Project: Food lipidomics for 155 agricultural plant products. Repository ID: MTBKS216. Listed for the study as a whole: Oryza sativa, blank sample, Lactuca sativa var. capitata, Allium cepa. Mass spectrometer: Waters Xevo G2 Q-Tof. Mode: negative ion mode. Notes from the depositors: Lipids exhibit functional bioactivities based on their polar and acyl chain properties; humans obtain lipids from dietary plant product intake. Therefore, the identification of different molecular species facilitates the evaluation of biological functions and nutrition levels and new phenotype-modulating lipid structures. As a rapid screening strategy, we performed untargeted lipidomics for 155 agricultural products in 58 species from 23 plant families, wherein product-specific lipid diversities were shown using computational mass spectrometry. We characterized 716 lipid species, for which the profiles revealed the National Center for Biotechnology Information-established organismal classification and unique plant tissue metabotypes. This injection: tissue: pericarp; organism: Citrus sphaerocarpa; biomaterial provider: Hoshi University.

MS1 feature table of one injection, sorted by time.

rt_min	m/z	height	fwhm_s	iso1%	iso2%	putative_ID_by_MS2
1.56	191.019	4.2e3	8	-	-
1.57	111.008	2.1e3	6	-	-
1.57	176.843	1.9e3	6	-	-
1.58	279.909	9.6e2	5	-	-
1.59	180.840	1.4e3	6	-	-
1.59	219.845	6.4e2	4	-	-
1.61	322.712	6.6e2	3	-	-
1.67	219.846	7.4e2	2	-	-
1.72	476.282	7.9e2	4	-	-
1.82	485.283	7.8e3	4	31	-
1.82	180.839	6.9e2	3	-	-
1.83	176.845	9.9e2	5	-	-
1.89	176.843	1.4e3	9	-	-
1.93	452.278	2.4e3	4	22	-
1.95	178.842	2.2e3	21	-	-
1.97	133.014	6.9e2	2	-	-
2.02	478.297	6.5e2	4	-	-
2.05	178.844	1.3e3	3	-	-
2.07	700.445	6.9e2	3	-	-
2.09	180.842	9.0e2	3	-	-
2.13	320.715	6.4e2	2	-	-
2.14	699.450	1.7e3	8	37	-
2.16	550.355	1.2e3	3	-	-
2.17	610.374	1.0e4	5	36	8
2.24	176.846	1.0e3	2	-	-
2.25	109.040	9.8e2	2	-	-
2.28	158.976	7.6e2	6	-	-
2.29	702.466	6.3e2	2	65	-
2.33	610.378	9.3e2	2	-	-
2.37	180.840	7.2e2	13	-	-
2.38	158.975	7.9e2	7	-	-
2.41	701.469	2.6e3	2	50	-
2.41	100.933	1.5e3	9	13	-
2.41	704.483	1.1e3	7	-	-
2.42	655.455	7.8e2	5	35	-
2.43	703.478	2.9e3	6	-	-
2.45	693.450	6.6e2	4	-	-
2.48	180.840	6.5e2	3	-	-
2.49	111.009	9.6e2	21	-	-
2.52	109.041	7.9e2	3	-	-
2.54	176.846	1.4e3	3	-	-
2.55	684.454	8.9e2	4	-	-
2.57	197.808	8.5e2	4	-	-
2.57	683.455	1.6e3	3	-	-
2.66	684.464	6.3e2	4	-	-
2.68	705.498	9.7e2	5	61	-
2.69	279.233	1.5e3	3	-	-
2.71	180.839	1.2e3	3	-	-
2.75	158.973	9.8e2	2	-	-
2.78	180.836	7.7e2	3	-	-
2.79	178.842	1.4e3	15	-	-
2.80	320.715	6.6e2	3	-	-
2.90	255.233	1.4e3	3	-	-
2.91	111.010	1.0e3	2	-	-
2.92	158.975	8.7e2	12	-	-
2.93	176.843	1.3e3	4	-	-
2.99	158.976	8.5e2	4	-	-
3.03	111.009	1.0e3	3	-	-
3.07	180.840	8.2e2	11	-	-
3.14	158.974	8.9e2	12	17	-
3.18	619.419	2.2e3	4	42	-
3.20	837.477	5.5e3	3	-	-
3.21	838.484	2.6e3	3	45	-
3.22	854.485	8.4e2	3	-	-
3.24	853.481	1.7e3	3	-	-
3.24	176.843	1.2e3	15	-	-
3.26	607.420	8.3e3	3	36	12
3.26	597.392	1.8e3	4	-	-
3.27	599.390	7.0e2	3	28	-
3.30	619.421	7.0e3	3	-	-
3.30	609.392	1.5e3	2	-	-
3.30	813.483	6.7e2	2	-	-
3.31	620.424	2.7e3	3	-	-
3.31	736.490	9.6e2	2	62	25
3.32	158.972	1.3e3	3	20	-
3.33	180.840	6.3e2	19	-	-
3.34	158.975	9.2e2	6	-	-
3.35	283.263	1.1e3	2	-	-
3.35	695.469	7.7e2	3	-	-
3.35	109.041	6.6e2	6	-	-
3.36	1143.634	1.4e3	2	56	23
3.37	178.842	1.8e3	44	-	-
3.38	839.504	1.4e3	4	-	-
3.39	612.408	2.1e3	4	-	-
3.39	839.485	1.4e3	4	-	-
3.39	621.438	3.2e4	4	41	12
3.39	611.409	5.7e3	4	27	38
3.39	635.452	7.0e2	5	-	-
3.40	638.426	7.6e2	4	51	-
3.41	855.507	1.6e3	6	-	-
3.41	614.418	1.3e3	3	-	-
3.48	738.510	1.4e3	2	-	-
3.48	671.468	6.4e2	4	-	-
3.49	705.456	1.0e3	5	-	-
3.50	1033.550	7.6e2	5	-	-
3.51	981.579	1.9e4	4	64	23
3.51	815.499	1.4e4	4	46	18
3.51	399.348	2.3e3	6	25	-
3.51	998.577	1.9e3	5	62	15
3.51	973.550	7.3e2	3	47	-
3.53	935.573	2.9e3	4	46	12
3.55	831.503	3.2e4	4	47	13	PI 34:3, C43H77O13P [M-H]-
3.55	756.526	1.3e3	4	-	-
3.55	931.433	9.2e2	4	-	-
3.55	710.527	8.8e2	5	-	-
3.56	841.513	5.5e3	2	55	-
3.56	757.520	6.9e2	5	-	-
3.57	819.500	1.2e3	6	44	-
3.58	355.322	3.6e3	5	-	-
3.58	857.520	1.8e3	5	78	-
3.58	792.500	6.6e2	4	-	-
3.61	822.529	1.1e4	6	48	17	PC 36:6, C44H76NO8P [M+HCOO]-
3.62	839.521	6.5e2	4	-	-
3.63	734.477	6.0e3	3	-	-	PE 36:6, C41H70NO8P [M-H]-
3.63	762.510	9.7e2	4	-	-
3.63	807.506	7.4e2	5	-	-
3.63	736.483	7.3e2	3	-	-
3.64	743.485	3.1e3	4	-	-
3.65	793.542	4.2e3	4	48	17
3.65	829.512	1.9e3	6	-	-
3.65	696.459	8.1e2	5	-	-
3.67	776.555	1.0e4	4	47	14	C41H78NO12-
3.67	730.547	8.7e3	4	52	16	C40H77NO10 [M-H]-
3.67	766.523	3.6e3	4	54	41
3.67	890.531	2.7e3	4	56	-
3.67	817.517	2.7e3	4	40	-
3.67	828.521	6.9e2	3	-	-
3.69	845.522	2.6e3	7	47	-
3.69	707.462	2.0e3	5	36	-
3.69	695.462	6.4e2	10	-	-
3.71	707.468	1.6e3	6	45	-
3.71	983.594	1.6e3	4	61	-
3.71	1567.066	9.6e2	3	-	-
3.71	833.519	4.0e4	5	40	13	PI 34:2, C43H79O13P [M-H]-
3.71	933.444	1.3e3	5	34	40
3.71	1147.665	9.7e2	5	67	-
3.73	931.481	7.4e2	6	-	-
3.75	1547.051	1.4e3	3	-	-
3.75	446.379	1.0e3	7	-	-
3.75	798.537	8.7e2	10	-	-
3.75	180.839	7.7e2	12	-	-
3.75	176.845	7.6e2	18	-	-
3.75	1549.076	6.7e2	4	-	-
3.77	758.543	3.3e4	5	44	13	C41H76NO11-
3.77	712.538	1.9e4	4	39	12	C40H75NO9 [M-H]-
3.77	775.531	7.9e3	4	-	-
3.77	748.513	5.4e3	4	-	-
3.77	836.525	4.1e3	8	49	-
3.77	872.520	4.1e3	6	-	-
3.77	750.512	2.2e3	4	-	-
3.77	810.504	2.1e3	4	-	-
3.77	158.976	1.5e3	10	-	-
3.77	777.546	1.4e3	3	-	-
3.77	874.527	8.4e2	6	-	-
3.79	819.527	4.5e4	6	55	17
3.79	369.337	3.5e3	6	-	-
3.79	809.500	2.4e3	8	-	-
3.79	774.526	9.0e2	7	-	-
3.79	860.534	6.5e2	10	85	-
3.81	736.493	1.1e4	5	-	-	PE 36:5, C41H72NO8P [M-H]-
3.81	824.547	1.1e4	7	48	17	PC 36:5, C44H78NO8P [M+HCOO]-
3.81	793.514	4.3e3	5	-	-
3.81	843.529	2.4e3	6	55	-
3.81	738.501	1.7e3	5	-	-
3.81	745.506	1.6e3	5	-	-
3.84	683.468	2.1e3	7	-	-
3.84	859.537	1.6e3	8	57	35
3.86	959.596	9.2e3	3	61	18
3.86	913.591	1.9e3	8	-	-
3.86	698.477	1.6e3	6	-	-
3.87	847.537	2.8e3	5	36	23
3.87	709.482	2.6e3	4	37	-
3.87	795.531	1.3e3	4	-	-
3.87	949.570	1.1e3	3	-	-
3.87	720.490	6.3e2	9	-	-
3.88	821.550	1.0e3	4	-	-
3.88	976.592	1.0e3	5	-	-
3.89	742.547	1.8e3	4	48	-
3.89	684.466	7.3e2	5	-	-
3.90	671.462	1.1e3	10	-	-
3.91	985.613	8.6e3	4	61	22
3.91	835.536	6.2e3	4	41	13	PI 34:1, C43H81O13P [M-H]-
3.91	939.607	1.5e3	3	56	-
3.91	975.589	9.3e2	4	-	-
3.93	111.009	7.3e2	24	-	-
3.93	745.502	1.7e3	7	-	-
3.93	772.556	6.9e2	5	-	-
3.95	721.505	1.1e4	5	40	12	PG 32:0, C38H75O10P [M-H]-
3.96	800.550	2.1e4	10	48	13	PC 34:3, C42H78NO8P [M+HCOO]-
3.98	712.496	2.5e4	6	47	13	PE 34:3, C39H72NO8P [M-H]-
3.98	800.546	1.8e4	8	57	16	PC 34:3, C42H78NO8P [M+HCOO]-
3.98	383.355	9.0e3	5	-	-	C24H47O3-
3.98	821.547	3.2e3	5	-	-
4.01	747.521	3.9e3	7	38	-
4.04	738.511	1.9e4	6	54	16	PE 36:4, C41H74NO8P [M-H]-
4.04	826.562	1.2e4	8	53	-
4.04	685.482	3.0e3	7	40	-
4.04	861.554	1.7e3	4	18	-
4.04	973.615	9.6e2	7	51	30
4.06	700.498	1.1e3	7	46	-
